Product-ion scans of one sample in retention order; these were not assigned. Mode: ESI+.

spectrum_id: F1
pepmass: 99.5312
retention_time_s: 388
data:
  77.0151: 15
  79.0187: 49
  81.0020: 12
  88.0227: 81
  89.0068: 5
  91.0268: 18
  96.0076: 22
  97.0066: 14
  97.0295: 100

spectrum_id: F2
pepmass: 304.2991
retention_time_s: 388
data:
  177.1284: 1
  203.0561: 1
  216.1301: 1
  242.1629: 1
  266.8937: 1
  269.9316: 1
  283.8848: 1
  304.2994: 100

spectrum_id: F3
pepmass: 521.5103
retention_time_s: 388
data:
  101.1252: 15
  117.0906: 21
  169.1987: 20
  177.1118: 17
  207.0029: 18
  210.1127: 19
  227.9374: 19
  239.1553: 25
  269.1747: 17
  283.1855: 18
  291.9479: 15
  292.8986: 18
  313.8820: 19
  315.8021: 19
  321.1711: 15
  340.2549: 16
  349.9040: 23
  350.8595: 15
  380.8619: 17
  396.4870: 16
  404.4865: 14
  424.3433: 25
  447.8438: 14
  453.8686: 17
  453.9489: 18
  463.2599: 16
  498.4952: 48
  499.1045: 16
  501.3252: 18
  507.5015: 100
  508.0031: 41
  508.4972: 18
  514.9069: 17
  516.4990: 23
  517.5126: 14
  519.8287: 14

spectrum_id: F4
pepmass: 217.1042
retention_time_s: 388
data:
  172.0922: 7
  195.9396: 7
  200.9277: 6
  215.0167: 4
  217.1047: 100

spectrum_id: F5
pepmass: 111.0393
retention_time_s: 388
data:
  79.0196: 100
  81.0147: 39
  88.0244: 81
  93.9487: 4
  100.0328: 30
  109.0327: 41
  111.0403: 38

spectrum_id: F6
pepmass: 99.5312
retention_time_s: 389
data:
  79.0188: 72
  88.0237: 95
  97.0299: 100

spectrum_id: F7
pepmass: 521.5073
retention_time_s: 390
data:
  95.0115: 18
  95.0857: 25
  214.1015: 21
  235.9355: 13
  246.9226: 19
  260.0476: 16
  262.9215: 18
  276.1454: 20
  278.0964: 14
  301.2744: 13
  324.8798: 14
  337.8886: 14
  339.9382: 15
  386.9779: 17
  395.4799: 15
  422.2435: 13
  431.9435: 17
  451.4953: 28
  460.4913: 14
  465.8091: 18
  483.3047: 12
  498.5026: 100
  499.2795: 16
  501.8225: 17
  507.5020: 47
  508.0097: 16
  509.5061: 14
  509.7865: 14
  515.9705: 14
  516.4992: 18
  516.9899: 12
  518.3713: 71
  518.4139: 28
  518.5364: 14
  519.3829: 32
  519.5184: 20

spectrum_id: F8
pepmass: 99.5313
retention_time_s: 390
data:
  79.0196: 65
  82.0233: 25
  87.0055: 21
  88.0228: 83
  97.0300: 100

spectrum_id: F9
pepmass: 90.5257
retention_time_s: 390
data:
  79.0185: 100
  79.1345: 17
  79.9036: 7
  88.0231: 63

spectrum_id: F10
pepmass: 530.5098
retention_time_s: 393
data:
  123.1156: 17
  229.9054: 25
  248.9968: 20
  262.9137: 49
  283.2625: 25
  342.8242: 14
  368.8812: 27
  371.8402: 25
  392.2824: 29
  395.4730: 16
  395.9893: 34
  417.8412: 20
  419.8420: 21
  424.4681: 30
  435.8291: 21
  437.8380: 17
  444.8492: 23
  451.9232: 18
  453.9982: 18
  454.4949: 28
  480.9998: 23
  494.9182: 22
  498.4875: 70
  499.4817: 18
  500.4773: 16
  502.5999: 15
  505.7806: 32
  507.5004: 100
  507.9938: 51
  510.0037: 21
  512.1784: 14
  514.1453: 16
  515.3019: 22
  519.0137: 16
  525.4847: 29
  527.8250: 17

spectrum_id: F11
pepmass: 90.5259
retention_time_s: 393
data:
  88.0242: 100
  88.5247: 14
  90.5271: 15

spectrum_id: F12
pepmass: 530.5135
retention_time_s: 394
data:
  153.1277: 24
  155.1219: 32
  241.9443: 31
  247.0953: 33
  271.9186: 33
  277.0990: 20
  280.9322: 22
  336.8924: 32
  339.3893: 19
  358.2350: 18
  358.6549: 33
  359.3948: 27
  371.8312: 27
  387.2617: 31
  397.0008: 17
  399.8161: 22
  428.8601: 31
  444.8546: 40
  451.0015: 18
  454.4808: 28
  473.4736: 32
  480.4961: 29
  483.2407: 27
  488.7619: 27
  507.5055: 100
  507.9900: 32
  510.4119: 51
  510.9400: 17
  516.5129: 24
  516.9960: 28
  519.0021: 35
  521.5045: 23
  523.5695: 19
  524.3638: 48
  524.8256: 21
  527.4396: 18

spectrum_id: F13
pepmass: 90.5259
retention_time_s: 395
data:
  79.0177: 30
  79.0741: 5
  88.0233: 100

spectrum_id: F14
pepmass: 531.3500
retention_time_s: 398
data:
  115.0367: 3
  133.0868: 4
  190.0607: 3
  228.9933: 3
  233.0667: 3
  255.2263: 3
  272.1900: 6
  333.2073: 5
  366.7982: 4
  375.8092: 4
  390.4226: 3
  392.8724: 4
  400.9986: 5
  403.1903: 4
  405.8574: 5
  407.8708: 4
  412.9191: 5
  419.2092: 4
  430.8035: 5
  434.7763: 4
  437.1947: 3
  458.2489: 4
  473.3450: 17
  475.3512: 4
  498.4896: 3
  499.3564: 4
  506.8145: 5
  507.4904: 9
  511.5063: 4
  512.8464: 3
  516.5057: 5
  525.2812: 6
  526.2930: 3
  529.3301: 5
  531.3514: 100

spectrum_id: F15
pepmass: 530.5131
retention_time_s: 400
data:
  133.0888: 34
  145.0201: 60
  189.0522: 37
  209.0541: 47
  236.1597: 87
  250.8715: 77
  257.2198: 32
  271.9258: 71
  277.0959: 99
  318.8747: 70
  331.2235: 20
  332.8411: 36
  342.6787: 65
  368.8804: 24
  373.2399: 68
  378.3683: 26
  383.8110: 45
  388.8570: 49
  393.9836: 35
  441.9776: 59
  451.4766: 47
  486.9051: 58
  498.4987: 91
  505.3020: 87
  505.3755: 36
  507.2914: 65
  507.4937: 44
  507.9871: 64
  508.4954: 58
  509.4095: 45
  509.4886: 100
  510.3659: 29
  516.2975: 55
  520.5039: 51

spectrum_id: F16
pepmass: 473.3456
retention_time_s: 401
data:
  89.0643: 50
  133.0862: 45
  177.1085: 46
  217.1061: 33
  233.0718: 65
  233.9020: 100
  237.0541: 64
  251.0836: 44
  255.2358: 53
  283.2659: 18
  286.8424: 46
  304.1114: 20
  311.1871: 58
  333.1876: 35
  347.1539: 34
  352.8531: 56
  353.2184: 34
  365.1495: 29
  376.2137: 68
  379.3078: 39
  379.8914: 80
  391.1560: 53
  395.1785: 51
  411.3166: 26
  413.2016: 32
  427.8698: 76
  428.8363: 25
  429.8427: 46
  434.1989: 21
  434.8207: 28
  437.0371: 30
  448.8424: 21
  453.1894: 34
  457.2404: 33
  471.3419: 33

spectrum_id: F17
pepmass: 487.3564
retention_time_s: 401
data:
  177.1145: 6
  187.1070: 6
  195.0350: 9
  214.9195: 10
  215.0825: 3
  277.8291: 9
  319.0220: 4
  319.3167: 4
  323.3864: 7
  332.8961: 7
  333.8219: 7
  353.3596: 2
  390.2692: 8
  390.8579: 2
  398.8929: 8
  406.3463: 6
  410.8447: 11
  418.2033: 2
  426.9860: 4
  427.2576: 7
  453.3331: 4
  462.2676: 6
  476.3085: 5
  479.8358: 9
  481.2612: 4
  485.3505: 5
  487.3558: 100

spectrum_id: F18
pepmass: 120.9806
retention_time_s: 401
data:
  84.9599: 100
  102.9720: 24
  120.9790: 40

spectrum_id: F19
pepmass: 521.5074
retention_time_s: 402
data:
  89.0587: 10
  168.9763: 14
  174.0704: 11
  178.1372: 16
  207.0515: 18
  247.9852: 15
  262.9297: 14
  283.2649: 13
  319.9348: 13
  330.8706: 12
  330.9539: 15
  333.3538: 14
  336.8859: 17
  339.8523: 11
  342.8425: 17
  342.9185: 10
  365.1285: 12
  409.9485: 16
  454.9203: 18
  465.8363: 14
  485.2820: 12
  494.3070: 12
  498.4894: 82
  503.8221: 14
  504.9518: 11
  506.8144: 16
  507.5032: 100
  508.0016: 39
  509.4926: 13
  510.0067: 14
  510.5061: 16
  516.5001: 15
  518.9997: 19
  519.3353: 11
  519.5052: 17
  519.8240: 22

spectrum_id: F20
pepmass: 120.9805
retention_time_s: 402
data:
  84.9589: 39
  102.9728: 39
  103.1107: 7
  111.0372: 36
  120.9811: 100

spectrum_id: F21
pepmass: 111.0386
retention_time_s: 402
data:
  88.0226: 10
  97.0298: 100
  106.0134: 42
  107.9581: 29

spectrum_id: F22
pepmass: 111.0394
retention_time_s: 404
data:
  79.0194: 100
  88.0043: 48
  88.0207: 52
  89.0525: 5
  91.0281: 38
  97.0278: 48
  99.0175: 74
  100.0153: 55
  108.9197: 6

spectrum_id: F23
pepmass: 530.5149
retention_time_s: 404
data:
  166.0857: 44
  199.0929: 46
  213.1037: 28
  251.0760: 52
  271.9236: 96
  272.8882: 43
  274.9094: 42
  277.0977: 37
  287.1682: 42
  303.1180: 43
  303.1758: 35
  316.9105: 35
  329.2166: 43
  333.2416: 41
  336.8996: 83
  350.8710: 42
  359.9021: 41
  373.1803: 27
  381.2010: 65
  406.8158: 32
  409.7878: 63
  411.3274: 40
  425.4286: 24
  451.4926: 54
  452.2545: 47
  452.5116: 66
  466.8213: 36
  498.6064: 31
  498.9591: 28
  507.4925: 100
  508.5584: 35
  508.9568: 59
  509.9937: 36
  515.0830: 80
  519.5023: 94
  525.7901: 23

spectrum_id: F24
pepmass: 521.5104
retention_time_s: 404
data:
  168.9746: 7
  212.9083: 7
  225.0517: 7
  250.9094: 6
  270.9284: 13
  274.8866: 10
  279.1510: 7
  283.2563: 8
  311.2989: 9
  319.9327: 7
  331.8880: 10
  333.1746: 8
  340.7011: 9
  361.3181: 9
  388.8145: 7
  395.4785: 12
  395.9781: 11
  406.3723: 9
  433.9529: 22
  455.3133: 10
  458.3108: 12
  470.2210: 13
  473.2607: 12
  489.5097: 12
  491.2617: 9
  493.2875: 11
  498.4917: 60
  500.4912: 24
  502.2260: 10
  503.6893: 7
  505.4631: 9
  507.4993: 100
  507.6189: 9
  507.9896: 17
  510.9541: 11
  519.8342: 9

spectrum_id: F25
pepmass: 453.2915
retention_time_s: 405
data:
  95.0843: 34
  124.0363: 29
  135.1272: 17
  223.0910: 42
  276.8905: 28
  294.8116: 37
  317.2116: 6
  322.9075: 24
  331.1747: 36
  336.8623: 29
  342.3082: 35
  344.9974: 5
  349.8313: 28
  389.3009: 44
  408.0773: 28
  415.1824: 26
  420.3421: 30
  433.8558: 7
  441.1690: 17
  443.2510: 30
  450.2643: 33
  453.2907: 100

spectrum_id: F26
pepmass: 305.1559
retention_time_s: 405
data:
  155.0206: 1
  217.0893: 3
  251.0849: 3
  281.6980: 4
  285.2675: 4
  295.0214: 4
  303.1525: 4
  305.1580: 100

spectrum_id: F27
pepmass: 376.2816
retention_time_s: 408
data:
  133.0889: 62
  178.1140: 81
  209.1433: 100
  267.0777: 66
  278.9245: 65
  292.3578: 73
  294.1995: 44
  296.2229: 47
  296.9046: 46
  302.2555: 48
  307.1025: 55
  314.2145: 57
  337.2553: 42
  338.2616: 41
  346.8297: 66
  359.2583: 69
  359.2988: 61
  366.8579: 71
  374.2740: 65

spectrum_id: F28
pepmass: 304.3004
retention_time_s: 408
data:
  191.0264: 8
  231.0588: 5
  236.1019: 5
  248.9378: 5
  285.2716: 6
  304.2995: 100

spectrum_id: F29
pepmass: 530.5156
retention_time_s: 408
data:
  229.9175: 45
  238.0237: 80
  248.9137: 33
  251.0788: 50
  255.2320: 45
  281.2404: 39
  309.2700: 51
  313.2337: 50
  333.1912: 29
  345.2348: 51
  368.4418: 41
  383.2441: 41
  419.2740: 56
  432.4718: 57
  455.8052: 43
  456.2722: 36
  463.2558: 43
  469.2408: 38
  489.3522: 60
  498.5169: 57
  499.9895: 36
  504.2775: 37
  506.2726: 40
  506.8156: 56
  507.5048: 100
  507.8058: 44
  507.9932: 75
  508.5014: 97
  509.1974: 41
  510.2710: 36
  510.4926: 51
  514.2151: 39
  520.0090: 46
  527.8431: 59
  528.3800: 61
  528.8069: 29

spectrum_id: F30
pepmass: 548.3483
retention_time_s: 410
data:
  89.0637: 16
  109.1008: 11
  133.0870: 26
  176.9994: 18
  234.0735: 10
  251.0877: 14
  277.8548: 13
  283.1268: 14
  283.1672: 11
  305.1613: 11
  312.0681: 12
  327.2097: 10
  360.2181: 13
  377.1992: 11
  393.2217: 8
  401.9530: 11
  409.1841: 13
  410.1274: 17
  414.8707: 15
  427.2726: 10
  430.1557: 13
  433.9549: 8
  447.8076: 14
  454.7776: 9
  484.8509: 11
  516.2872: 9
  519.5137: 11
  528.3052: 9
  532.7937: 14
  534.3362: 9
  542.4434: 23
  545.3853: 22
  545.4659: 8
  545.7710: 11
  545.8502: 13
  548.3543: 100

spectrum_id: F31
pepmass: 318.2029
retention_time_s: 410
data:
  145.0219: 4
  205.0960: 7
  207.0553: 12
  212.8608: 14
  224.8965: 11
  227.1041: 36
  229.1076: 16
  233.0753: 12
  241.9395: 18
  251.0780: 8
  251.9035: 11
  260.9143: 20
  261.1119: 8
  282.0948: 11
  290.8973: 2
  299.2616: 11
  318.2071: 100

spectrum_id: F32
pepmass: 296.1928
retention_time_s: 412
data:
  145.0988: 19
  183.0773: 38
  202.0471: 25
  205.0917: 50
  213.9120: 19
  214.9107: 15
  233.0672: 15
  233.1895: 19
  251.0838: 35
  258.0065: 18
  263.0589: 8
  266.9481: 26
  267.9520: 13
  269.7486: 21
  277.0877: 15
  277.1432: 13
  278.1107: 14
  286.9106: 12
  293.1671: 8
  296.1954: 100

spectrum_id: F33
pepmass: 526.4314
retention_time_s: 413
data:
  89.0576: 6
  133.0860: 22
  163.0692: 4
  177.1084: 13
  189.0423: 5
  222.1346: 5
  265.1625: 5
  284.1751: 6
  295.8709: 6
  309.2820: 6
  322.8787: 5
  327.2023: 100
  327.2534: 7
  328.2038: 9
  341.3988: 6
  369.8408: 6
  427.2993: 5
  428.1587: 8
  433.4787: 8
  436.9740: 7
  441.1466: 5
  453.7448: 9
  460.4483: 9
  470.9510: 5
  494.2603: 7
  506.8226: 5
  507.4982: 9
  508.3078: 7
  509.4086: 14
  510.4023: 7
  524.8217: 12

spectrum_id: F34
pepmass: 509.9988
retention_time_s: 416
data:
  212.9110: 20
  251.0776: 17
  254.8783: 20
  301.1920: 42
  316.2816: 17
  319.9432: 21
  320.9179: 13
  331.1721: 25
  342.9168: 16
  359.2359: 15
  360.9359: 27
  370.8245: 20
  387.6665: 24
  390.8801: 20
  395.4853: 22
  406.8165: 17
  420.8209: 22
  432.8507: 12
  433.9370: 17
  433.9865: 22
  436.7682: 24
  436.8644: 35
  439.4582: 28
  446.9002: 17
  451.4850: 29
  453.9590: 11
  475.7922: 21
  481.8600: 15
  491.4834: 30
  494.5482: 44
  495.3376: 19
  498.4907: 76
  507.4976: 100
  507.9925: 36
  508.3706: 14

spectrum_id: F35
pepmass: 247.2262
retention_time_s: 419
data:
  101.0566: 6
  124.0912: 51
  153.1325: 55
  190.0547: 31
  191.1744: 30
  194.1342: 100
  203.9108: 53
  212.9266: 47
  222.1514: 85
  229.2139: 91
  229.2224: 94
  230.9324: 48

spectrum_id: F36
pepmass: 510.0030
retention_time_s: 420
data:
  102.0529: 22
  131.0676: 19
  252.9443: 29
  254.8700: 20
  257.2049: 21
  273.8876: 22
  277.0905: 22
  277.9207: 26
  296.1103: 29
  306.8703: 27
  317.9403: 23
  321.9446: 24
  325.1827: 49
  331.2145: 24
  333.1947: 33
  335.8462: 20
  338.2340: 25
  344.4190: 25
  373.1170: 23
  380.8187: 23
  385.4745: 25
  447.7332: 31
  449.2588: 28
  450.2483: 30
  451.9509: 26
  463.7735: 22
  465.2581: 31
  466.8316: 22
  480.4996: 25
  493.2889: 22
  498.5146: 30
  498.9850: 28
  500.5886: 34
  507.4963: 100
  508.0007: 52
  508.4840: 45

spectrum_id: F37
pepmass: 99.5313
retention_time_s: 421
data:
  79.0181: 100
  88.0264: 43
  91.0244: 16
  97.0296: 7

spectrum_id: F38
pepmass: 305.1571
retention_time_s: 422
data:
  224.1323: 3
  243.8615: 7
  272.1174: 4
  281.8530: 5
  303.1247: 5
  303.1820: 6
  305.1582: 100

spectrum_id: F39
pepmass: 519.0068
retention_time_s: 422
data:
  186.9986: 13
  189.0426: 12
  221.1344: 8
  233.0690: 12
  248.9191: 12
  250.2539: 8
  261.0936: 17
  293.2115: 9
  296.8624: 22
  311.7665: 9
  321.1598: 13
  324.9896: 7
  339.8275: 11
  339.9467: 15
  407.8431: 20
  424.8239: 8
  443.3603: 8
  451.4759: 9
  471.2927: 10
  473.2978: 8
  480.4860: 13
  498.4799: 21
  500.4893: 13
  507.4961: 100
  509.4961: 10
  509.9971: 12
  512.0071: 11
  512.3776: 9
  517.0076: 11
  517.4076: 8
  518.9997: 8

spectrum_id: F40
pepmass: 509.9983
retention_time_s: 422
data:
  89.0570: 23
  95.0133: 24
  131.0669: 26
  134.0954: 19
  145.0784: 26
  207.0012: 22
  233.0700: 19
  235.0910: 22
  283.2693: 22
  311.3130: 27
  321.1560: 31
  328.2169: 38
  331.1964: 36
  336.8997: 20
  347.1862: 38
  353.2318: 30
  359.2457: 29
  372.8013: 22
  374.8229: 25
  378.2658: 23
  392.1852: 24
  393.2418: 27
  403.2844: 21
  415.2579: 32
  443.5064: 24
  447.2998: 21
  452.7759: 23
  462.8151: 27
  471.7883: 25
  475.2950: 31
  478.8064: 22
  498.4905: 95
  507.2931: 23
  507.4922: 100
  507.9938: 48
  508.3066: 19

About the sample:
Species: Homo sapiens
Acquired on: maXis
Extract: ethanol-water 1:1
Method: C18 reverse phase, ESI positive, maXis
Clinical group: healthy
Material: facial skin swab
Title: Shiseido skin samples
Tags: skin, beauty products
